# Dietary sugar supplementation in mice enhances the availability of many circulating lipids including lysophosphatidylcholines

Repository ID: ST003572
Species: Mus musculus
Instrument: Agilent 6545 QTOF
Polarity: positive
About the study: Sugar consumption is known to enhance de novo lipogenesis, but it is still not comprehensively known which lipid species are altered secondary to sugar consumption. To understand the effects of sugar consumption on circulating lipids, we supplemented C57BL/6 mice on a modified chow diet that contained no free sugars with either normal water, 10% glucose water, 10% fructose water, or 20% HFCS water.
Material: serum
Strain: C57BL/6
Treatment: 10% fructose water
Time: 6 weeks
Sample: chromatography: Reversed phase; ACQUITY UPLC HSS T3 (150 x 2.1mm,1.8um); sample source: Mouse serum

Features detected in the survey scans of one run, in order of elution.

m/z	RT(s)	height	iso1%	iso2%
822.6	1026	5.9e2	-	-
831.6	1026	4.8e2	-	-
936.6	1026	3.6e2	-	-
718.6	1026	1.0e3	-	-
184.1	1026	9.1e2	-	-
1054.5	1026	6.8e2	-	-
524.5	1026	6.2e2	-	-
845.6	1026	4.8e2	-	-
184.2	1026	3.4e2	-	-
832.6	1027	2.3e3	-	-
857.1	1027	1.8e3	25	-
892.7	1027	1.5e3	60	21
1032.5	1027	1.1e3	-	-
820.6	1027	8.9e2	60	-
263.2	1027	5.7e2	-	-
369.4	1027	1.7e3	-	-
817.6	1027	1.2e3	-	-
878.6	1027	9.9e2	61	-
846.1	1027	5.2e2	-	-
753.6	1028	1.2e3	-	-
776.6	1028	1.1e3	80	-
1274.4	1028	7.9e2	-	-
1690.2	1028	7.5e2	132	-
1273.4	1028	5.0e2	-	-
846.6	1028	4.6e2	-	-
788.6	1028	3.9e2	-	-
391.3	1028	3.8e2	-	-
383.3	1028	3.5e2	-	-
1668.2	1028	2.4e3	113	-
1273.9	1028	8.3e2	59	-
766.6	1028	6.8e2	-	-
800.6	1028	4.5e2	-	-
816.6	1029	2.0e3	-	-
820.6	1029	1.8e3	-	-
754.6	1029	6.1e2	-	-
746.6	1029	3.7e2	-	-
925.6	1030	1.5e3	-	-
744.6	1030	1.0e3	-	-
1033.6	1030	6.8e2	-	-
916.5	1031	4.6e2	-	-
